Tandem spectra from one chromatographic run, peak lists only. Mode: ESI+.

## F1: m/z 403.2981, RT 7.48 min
89.0561 -- 10
95.0824 -- 8
111.1143 -- 12
117.0910 -- 10
149.0255 -- 7
151.1449 -- 11
167.0814 -- 8
170.1024 -- 8
171.1366 -- 100
171.1742 -- 9
189.0877 -- 8
191.1855 -- 9
207.2094 -- 7
272.1693 -- 10
274.2256 -- 10
275.1238 -- 6
283.1261 -- 6
283.2701 -- 9
297.1361 -- 4
311.2815 -- 9
319.2257 -- 10
320.0739 -- 8
323.1360 -- 7
325.1737 -- 6
326.1697 -- 10
334.1779 -- 6
339.1862 -- 11
340.1771 -- 11
364.2154 -- 10
383.3345 -- 12
384.2610 -- 8
401.1410 -- 6
401.2270 -- 5
401.2934 -- 10
401.3452 -- 4

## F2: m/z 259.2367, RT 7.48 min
135.1160 -- 43
147.1185 -- 20
150.1338 -- 25
177.1624 -- 62
178.1627 -- 16
181.1504 -- 34
183.0893 -- 25
189.1664 -- 100
203.1785 -- 27
251.1190 -- 19
259.2394 -- 37

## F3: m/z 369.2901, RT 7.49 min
117.0886 -- 55
129.0551 -- 33
137.0937 -- 47
144.9993 -- 39
190.9975 -- 31
199.0540 -- 19
201.0263 -- 54
203.1929 -- 34
211.0752 -- 25
238.1620 -- 30
259.1630 -- 35
267.0083 -- 34
268.2589 -- 100
289.1190 -- 30
311.2354 -- 23
323.2579 -- 30
324.3310 -- 39
325.3545 -- 32
327.1665 -- 31
327.2253 -- 17
329.2728 -- 28
333.3194 -- 25
344.1826 -- 25
346.1801 -- 26
349.2539 -- 19
350.3450 -- 37
351.2550 -- 11
352.1820 -- 33
353.1723 -- 50
365.2508 -- 33
367.3038 -- 71

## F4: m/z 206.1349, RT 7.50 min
102.0563 -- 17
164.1263 -- 8
170.1145 -- 11
171.1184 -- 10
188.1265 -- 9
206.1384 -- 100

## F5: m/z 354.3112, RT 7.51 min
89.0466 -- 18
95.0798 -- 15
97.0465 -- 13
98.1091 -- 19
99.0620 -- 34
101.0419 -- 14
111.1084 -- 16
113.0740 -- 16
117.0784 -- 17
127.0920 -- 14
128.0882 -- 12
135.1183 -- 14
143.0863 -- 14
145.1075 -- 13
147.0781 -- 15
148.0829 -- 15
149.1322 -- 17
172.1150 -- 18
177.1254 -- 10
197.1693 -- 23
264.2461 -- 15
293.2640 -- 13
295.2758 -- 14
297.1349 -- 12
297.2839 -- 11
310.3499 -- 14
313.2913 -- 29
313.3462 -- 15
331.3017 -- 100
331.3395 -- 16
332.3103 -- 23
333.3107 -- 18
335.3017 -- 12
336.3041 -- 10
338.1770 -- 11
349.2924 -- 13

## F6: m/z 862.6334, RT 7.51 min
89.0516 -- 6
133.0835 -- 31
177.1140 -- 17
190.1389 -- 5
210.1044 -- 6
211.2413 -- 10
221.0591 -- 6
221.1385 -- 8
243.0428 -- 5
262.0457 -- 9
299.2981 -- 10
309.1992 -- 5
343.3178 -- 6
398.2445 -- 7
419.3183 -- 11
456.2840 -- 5
463.2740 -- 7
463.3652 -- 7
465.2665 -- 7
466.3496 -- 100
467.3502 -- 22
481.3627 -- 6
485.2494 -- 10
515.2572 -- 5
545.3393 -- 6
562.3096 -- 5
603.2273 -- 6
603.2678 -- 6
635.4067 -- 6
708.7554 -- 6
807.5334 -- 7
808.8301 -- 6
845.6183 -- 11
852.0335 -- 5
859.5746 -- 8
860.6016 -- 6

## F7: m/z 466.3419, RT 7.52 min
103.0703 -- 16
125.1011 -- 9
133.0810 -- 14
177.1249 -- 6
185.1320 -- 6
185.1944 -- 7
186.1969 -- 7
188.1250 -- 9
191.1230 -- 13
205.1461 -- 10
210.1102 -- 17
239.1448 -- 9
242.1713 -- 7
249.1693 -- 10
257.1913 -- 6
273.2330 -- 7
276.9416 -- 5
277.2010 -- 5
278.2059 -- 5
288.2643 -- 6
306.1439 -- 8
319.1225 -- 5
333.2708 -- 5
351.2373 -- 6
383.3097 -- 61
384.3183 -- 100
385.3132 -- 6
386.3216 -- 5
389.2615 -- 6
421.9504 -- 6
441.1862 -- 5
447.2827 -- 8
449.3756 -- 8
463.4075 -- 5
464.2753 -- 5
464.3759 -- 7

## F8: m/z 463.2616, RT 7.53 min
383.3131 -- 100
384.3159 -- 23
459.8172 -- 2
461.3159 -- 3

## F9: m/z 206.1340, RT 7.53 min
86.0564 -- 100
170.1257 -- 55
171.1231 -- 46
188.1228 -- 78
201.0065 -- 55

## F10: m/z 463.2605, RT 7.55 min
371.2833 -- 2
383.3123 -- 100
384.3170 -- 25
385.3206 -- 3
439.8347 -- 2
461.2896 -- 3
461.3210 -- 2

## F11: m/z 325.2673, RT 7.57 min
95.0831 -- 6
107.0844 -- 8
113.0638 -- 6
123.1152 -- 5
141.1268 -- 26
169.1531 -- 11
170.1558 -- 4
183.1360 -- 34
184.0408 -- 8
184.1414 -- 19
185.1432 -- 5
233.2247 -- 3
251.2361 -- 19
252.2358 -- 10
252.2865 -- 2
266.2506 -- 5
279.2317 -- 100
279.2833 -- 10
280.2311 -- 15
282.2833 -- 3
303.9228 -- 3
323.3268 -- 5
325.2639 -- 18

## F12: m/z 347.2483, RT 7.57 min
177.1534 -- 13
240.2335 -- 22
251.2015 -- 13
283.2784 -- 21
307.2610 -- 100
308.2672 -- 39
323.1414 -- 15
329.2440 -- 11
342.3170 -- 10

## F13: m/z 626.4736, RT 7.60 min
89.0573 -- 5
117.0901 -- 2
133.0839 -- 15
177.1096 -- 8
221.1380 -- 6
283.2611 -- 100
284.2643 -- 18
299.2886 -- 3
343.3140 -- 3
415.2525 -- 10
581.4534 -- 4
609.4471 -- 11
610.4521 -- 4
626.4823 -- 56

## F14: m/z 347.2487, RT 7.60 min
95.0881 -- 12
107.0837 -- 8
135.1132 -- 8
149.0930 -- 6
164.9868 -- 7
193.1047 -- 11
233.1902 -- 5
239.1716 -- 6
289.2555 -- 4
307.1945 -- 5
307.2622 -- 19
347.2536 -- 100

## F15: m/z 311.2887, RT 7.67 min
95.0854 -- 23
107.0793 -- 18
109.1003 -- 14
111.1190 -- 22
121.1003 -- 13
135.1147 -- 8
139.1483 -- 11
151.1444 -- 19
153.1242 -- 19
157.1186 -- 16
158.9917 -- 12
167.1577 -- 9
177.1605 -- 8
182.1962 -- 9
191.1746 -- 13
228.2159 -- 10
231.1423 -- 11
247.2383 -- 21
250.2338 -- 11
259.1715 -- 8
263.2598 -- 16
263.9810 -- 6
265.2533 -- 87
277.2888 -- 14
309.2046 -- 10
309.2697 -- 10
309.3861 -- 4
311.2929 -- 100

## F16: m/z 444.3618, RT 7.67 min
95.0463 -- 6
95.0737 -- 8
103.0765 -- 8
107.0827 -- 6
109.0948 -- 7
127.1479 -- 7
163.1438 -- 8
181.0079 -- 8
188.1275 -- 94
189.1322 -- 15
190.1321 -- 8
191.1265 -- 6
191.1765 -- 6
206.1403 -- 17
206.1745 -- 8
215.1753 -- 9
231.2007 -- 6
238.1359 -- 6
239.1034 -- 7
242.2659 -- 13
258.2689 -- 10
268.1953 -- 7
283.2478 -- 6
292.2648 -- 8
303.2245 -- 7
391.3372 -- 12
409.3445 -- 11
411.2007 -- 7
422.2271 -- 8
424.3378 -- 7
425.3701 -- 7
425.3928 -- 6
427.3040 -- 12
441.3210 -- 12
442.3282 -- 28
444.3657 -- 100

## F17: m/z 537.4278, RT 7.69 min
89.0587 -- 41
91.0708 -- 9
101.0569 -- 7
103.0745 -- 14
111.1304 -- 7
133.0837 -- 56
135.0960 -- 7
141.1614 -- 14
147.1172 -- 8
177.1111 -- 34
191.1209 -- 8
211.2368 -- 21
221.1361 -- 20
223.0661 -- 10
235.1501 -- 6
266.9990 -- 25
269.9843 -- 10
283.1751 -- 19
299.2938 -- 7
327.2001 -- 61
328.2073 -- 10
343.0058 -- 7
343.3180 -- 20
355.0681 -- 16
357.0676 -- 7
363.7945 -- 7
371.0996 -- 12
373.0948 -- 12
411.2094 -- 7
434.3525 -- 8
493.4025 -- 28
521.3788 -- 13
529.3583 -- 8
534.3549 -- 7
535.3592 -- 78
537.4343 -- 100

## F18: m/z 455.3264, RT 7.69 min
111.1187 -- 6
121.0108 -- 4
121.0635 -- 5
127.1469 -- 4
159.1022 -- 5
163.1432 -- 4
177.1660 -- 4
183.1391 -- 4
187.1473 -- 3
188.1279 -- 8
191.1258 -- 3
199.1427 -- 2
203.1687 -- 3
205.1409 -- 4
221.0801 -- 2
235.1598 -- 3
261.2193 -- 8
262.2231 -- 6
263.2223 -- 2
309.2744 -- 3
318.0452 -- 4
319.2551 -- 5
334.1969 -- 2
345.2174 -- 3
355.2144 -- 3
435.3676 -- 2
438.3495 -- 3
443.8304 -- 2
452.2883 -- 3
452.3756 -- 2
452.5124 -- 7
452.8022 -- 6
453.2898 -- 15
453.3384 -- 10
453.5298 -- 5
455.3332 -- 100

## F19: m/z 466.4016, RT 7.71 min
89.0572 -- 3
133.0846 -- 7
141.1641 -- 2
177.1108 -- 7
239.1487 -- 13
299.2991 -- 3
405.3632 -- 3
449.3826 -- 100
450.3847 -- 24
451.3904 -- 2

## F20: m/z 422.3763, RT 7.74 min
89.0575 -- 5
133.0853 -- 6
151.0936 -- 6
177.1096 -- 4
195.1224 -- 13
196.1248 -- 3
211.2413 -- 2
299.2920 -- 5
361.3272 -- 7
405.3066 -- 2
405.3564 -- 100
406.3604 -- 24

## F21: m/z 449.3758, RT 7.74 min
89.0581 -- 7
98.9700 -- 9
111.1146 -- 5
127.1459 -- 8
132.1023 -- 6
133.0877 -- 24
134.0753 -- 8
149.0262 -- 9
151.1016 -- 8
165.0914 -- 10
177.1125 -- 12
195.1251 -- 7
198.1266 -- 6
200.1319 -- 5
227.0963 -- 9
235.1880 -- 6
239.1459 -- 100
240.1477 -- 15
275.0517 -- 6
283.1710 -- 5
286.0713 -- 5
287.2105 -- 5
299.2944 -- 6
319.2129 -- 8
333.0413 -- 6
349.2775 -- 6
357.1769 -- 5
371.2980 -- 5
384.3233 -- 6
391.2911 -- 7
405.3546 -- 22
406.3566 -- 11
413.3369 -- 7
431.2936 -- 7
434.1819 -- 5
447.2981 -- 12

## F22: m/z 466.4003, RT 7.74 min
98.9833 -- 5
99.1166 -- 4
124.0770 -- 5
133.0822 -- 13
170.1193 -- 7
175.1229 -- 4
177.1307 -- 4
185.1846 -- 4
188.1268 -- 50
195.1188 -- 4
206.1309 -- 9
221.1319 -- 4
227.1775 -- 4
235.1999 -- 5
238.0945 -- 4
239.1485 -- 17
243.2294 -- 4
246.2289 -- 4
277.2084 -- 3
279.1721 -- 4
281.0483 -- 3
293.1715 -- 4
307.2446 -- 4
339.2918 -- 4
343.3044 -- 3
405.3490 -- 9
409.1566 -- 4
423.3054 -- 4
428.2137 -- 3
449.3160 -- 4
449.3805 -- 100
450.3823 -- 8
451.3901 -- 5
452.3841 -- 3
463.1950 -- 5
463.3393 -- 5

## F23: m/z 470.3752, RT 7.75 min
170.1156 -- 3
188.1267 -- 100
189.1292 -- 11
206.1373 -- 19

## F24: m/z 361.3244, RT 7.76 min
85.1001 -- 3
89.0595 -- 27
90.0588 -- 2
99.1151 -- 4
99.1379 -- 3
107.0652 -- 5
108.0747 -- 3
111.0447 -- 4
125.1283 -- 4
133.0823 -- 13
151.0944 -- 100
152.1015 -- 6
169.2010 -- 3
170.2071 -- 3
185.0746 -- 3
205.0632 -- 3
211.2384 -- 4
211.2506 -- 5
303.2286 -- 2
316.2681 -- 2
341.3389 -- 3
347.2651 -- 3
359.2580 -- 5
361.3266 -- 19

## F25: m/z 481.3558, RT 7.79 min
81.0701 -- 2
89.0551 -- 2
91.0624 -- 3
133.0845 -- 3
140.0402 -- 2
155.1689 -- 2
161.1179 -- 2
167.1457 -- 2
171.1083 -- 2
175.1516 -- 2
185.9071 -- 2
187.1351 -- 2
203.1729 -- 2
221.1383 -- 2
268.9142 -- 2
279.1494 -- 2
282.8165 -- 2
283.1722 -- 2
297.2661 -- 2
301.0576 -- 2
323.9849 -- 2
340.9672 -- 2
379.3087 -- 2
389.3236 -- 2
399.2109 -- 2
423.3209 -- 5
423.3667 -- 2
424.3416 -- 2
434.3074 -- 3
442.3728 -- 3
443.3887 -- 2
447.2307 -- 3
462.3778 -- 2
470.3303 -- 2
479.3484 -- 18
481.3555 -- 100

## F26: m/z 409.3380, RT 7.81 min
109.1000 -- 11
121.1037 -- 10
122.1005 -- 9
134.1030 -- 8
139.1070 -- 9
161.1311 -- 19
163.1077 -- 9
173.1306 -- 15
175.1441 -- 22
177.1619 -- 18
189.1620 -- 15
191.1779 -- 14
201.1567 -- 11
203.1766 -- 44
205.1519 -- 18
215.1760 -- 10
217.1499 -- 9
219.1687 -- 9
225.1670 -- 7
227.1811 -- 16
229.1932 -- 21
231.1729 -- 8
231.1915 -- 12
256.2048 -- 7
271.1169 -- 12
285.2134 -- 10
311.2025 -- 7
313.2453 -- 32
333.2761 -- 8
339.2624 -- 14
349.2770 -- 7
371.2546 -- 9
390.2613 -- 7
391.3340 -- 22
407.2667 -- 8
409.3435 -- 100

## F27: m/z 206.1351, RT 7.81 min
126.0907 -- 6
165.0996 -- 17
170.1164 -- 29
189.1125 -- 10
206.1366 -- 100

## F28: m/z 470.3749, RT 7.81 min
114.0850 -- 5
124.0710 -- 4
133.1039 -- 3
135.1146 -- 4
137.1330 -- 4
149.0885 -- 3
151.1030 -- 2
164.1526 -- 2
165.0552 -- 4
170.1152 -- 4
177.1250 -- 6
185.1877 -- 5
188.1259 -- 100
188.1862 -- 5
189.1301 -- 25
206.1378 -- 21
207.1479 -- 5
234.8156 -- 4
267.1742 -- 4
277.1906 -- 3
294.1517 -- 4
297.2568 -- 3
321.2634 -- 3
327.2297 -- 3
335.1081 -- 6
337.2570 -- 3
340.3168 -- 5
392.3499 -- 3
400.2102 -- 5
423.2948 -- 3
423.3309 -- 4
427.3568 -- 4
452.3745 -- 7
455.3423 -- 3
468.3533 -- 4
470.3810 -- 63

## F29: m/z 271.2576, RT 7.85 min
81.0762 -- 5
98.0986 -- 5
101.0582 -- 11
106.0753 -- 5
109.0997 -- 6
109.1152 -- 6
111.1171 -- 10
113.1324 -- 3
125.0967 -- 6
137.1028 -- 5
143.1088 -- 5
158.1142 -- 3
159.1366 -- 7
163.1386 -- 5
167.1463 -- 5
177.1624 -- 4
187.1637 -- 5
229.0944 -- 4
251.2280 -- 5
253.2510 -- 8
254.2429 -- 5
271.2614 -- 100

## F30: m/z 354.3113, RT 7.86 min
89.0394 -- 6
99.0615 -- 8
103.0571 -- 7
113.0777 -- 14
114.0664 -- 6
121.0660 -- 7
125.1306 -- 5
127.0890 -- 6
147.0835 -- 12
152.0896 -- 9
161.1051 -- 4
163.1366 -- 8
255.2236 -- 5
291.2990 -- 8
294.2635 -- 9
313.2935 -- 32
314.3040 -- 6
331.3009 -- 100
331.3811 -- 10
331.7676 -- 3
332.2738 -- 10
332.3050 -- 19
333.3071 -- 12
337.2928 -- 3
339.2499 -- 5
349.3319 -- 11
352.2532 -- 9

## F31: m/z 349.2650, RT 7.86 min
80.9484 -- 49
98.9820 -- 100
99.1115 -- 13
139.0667 -- 46
176.1563 -- 49
223.1688 -- 49
241.1529 -- 50
288.0874 -- 43
302.0714 -- 51
307.9018 -- 32
331.2670 -- 49

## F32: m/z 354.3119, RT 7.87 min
77.0065 -- 7
90.0362 -- 4
97.0959 -- 7
99.0623 -- 5
101.0456 -- 5
111.0609 -- 3
111.0779 -- 5
117.0713 -- 4
118.0354 -- 6
131.0887 -- 7
132.0827 -- 4
140.0776 -- 3
147.0872 -- 5
154.1035 -- 5
161.0961 -- 4
187.1456 -- 3
204.1817 -- 5
267.2513 -- 3
291.2680 -- 4
292.1237 -- 7
294.1999 -- 5
295.2866 -- 10
296.2783 -- 3
313.2905 -- 11
315.2368 -- 5
319.2927 -- 4
329.2954 -- 5
331.2986 -- 83
331.3418 -- 4
331.3683 -- 4
332.3036 -- 10
332.3381 -- 3
333.2747 -- 3
336.0573 -- 3
337.3246 -- 3
354.3169 -- 100

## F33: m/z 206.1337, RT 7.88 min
139.9830 -- 3
159.0898 -- 3
170.1171 -- 9
171.1225 -- 7
188.1280 -- 13
206.1363 -- 100

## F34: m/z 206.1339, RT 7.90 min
103.0686 -- 9
142.1227 -- 7
178.1071 -- 8
181.9723 -- 8
188.1263 -- 15
206.1355 -- 100

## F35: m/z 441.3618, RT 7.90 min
89.0618 -- 9
117.0910 -- 7
137.1292 -- 8
155.0660 -- 9
160.9422 -- 8
163.1380 -- 6
165.1244 -- 10
173.1532 -- 9
189.1595 -- 7
192.1460 -- 5
205.1556 -- 4
207.1723 -- 8
211.9941 -- 6
215.1721 -- 9
217.1921 -- 5
219.2029 -- 5
231.2058 -- 10
233.1978 -- 15
245.1887 -- 5
267.1233 -- 7
269.0901 -- 7
269.2164 -- 7
273.2224 -- 6
291.2143 -- 9
305.0704 -- 2
313.0930 -- 10
343.2936 -- 4
381.3070 -- 6
407.2369 -- 8
421.3428 -- 5
423.3636 -- 12
439.1465 -- 6
439.1870 -- 2
439.3088 -- 8
439.3617 -- 5
441.3586 -- 100

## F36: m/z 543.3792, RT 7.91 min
82.9416 -- 9
85.0366 -- 6
99.1181 -- 11
133.0855 -- 10
147.1076 -- 6
177.1052 -- 8
185.1888 -- 8
188.1282 -- 6
189.1086 -- 8
197.1338 -- 10
205.1461 -- 6
206.1333 -- 6
226.2107 -- 7
229.2199 -- 9
243.1165 -- 7
249.1710 -- 7
263.1821 -- 9
289.2323 -- 7
341.2249 -- 6
353.2952 -- 9
354.9713 -- 9
395.2621 -- 8
396.0739 -- 8
402.2283 -- 11
405.3405 -- 7
446.3249 -- 10
485.3908 -- 19
496.3860 -- 7
535.3322 -- 7
540.4225 -- 21
541.3620 -- 9
541.3967 -- 20
543.3821 -- 100

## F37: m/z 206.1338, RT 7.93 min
188.1287 -- 12
206.1369 -- 100

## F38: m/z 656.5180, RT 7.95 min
101.0946 -- 36
114.1356 -- 36
132.1084 -- 34
133.0841 -- 51
133.1033 -- 41
139.1443 -- 34
157.1229 -- 53
175.1385 -- 76
221.1444 -- 43
223.1591 -- 42
245.1090 -- 38
277.6971 -- 46
371.2547 -- 33
377.2700 -- 34
403.2329 -- 35
405.2966 -- 33
443.7878 -- 49
455.2202 -- 33
478.2939 -- 48
547.3570 -- 59
593.3623 -- 34
595.4908 -- 69
598.4927 -- 36
639.1511 -- 47
639.4571 -- 36
639.4945 -- 100
640.4964 -- 33
644.9351 -- 33
653.4501 -- 45
654.4153 -- 73

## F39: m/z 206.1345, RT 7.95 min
76.0745 -- 9
102.0402 -- 7
107.0843 -- 5
170.1272 -- 6
188.1267 -- 25
206.1372 -- 100

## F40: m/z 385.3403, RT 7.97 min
95.0861 -- 8
97.0952 -- 4
109.0994 -- 9
110.0996 -- 6
118.0881 -- 4
119.0824 -- 5
123.1131 -- 5
135.1149 -- 5
145.0996 -- 7
147.1135 -- 12
159.1165 -- 18
161.1285 -- 14
173.1323 -- 8
175.1456 -- 10
177.1243 -- 4
187.1433 -- 8
199.1447 -- 4
201.1613 -- 4
203.1379 -- 4
205.1900 -- 7
207.1935 -- 5
213.1669 -- 21
214.1445 -- 4
233.2260 -- 6
241.1795 -- 5
255.2135 -- 6
299.2650 -- 5
316.3247 -- 5
324.3301 -- 6
326.2910 -- 8
367.3346 -- 61
368.3366 -- 15
369.3375 -- 6
383.3226 -- 9
383.4563 -- 6
385.3459 -- 100

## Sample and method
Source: Homo sapiens
Instrument: maXis
Study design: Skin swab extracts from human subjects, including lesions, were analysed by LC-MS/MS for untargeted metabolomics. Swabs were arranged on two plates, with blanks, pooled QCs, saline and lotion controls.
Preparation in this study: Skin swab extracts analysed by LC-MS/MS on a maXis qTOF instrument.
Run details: material: skin swab extract
Data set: skin swabs
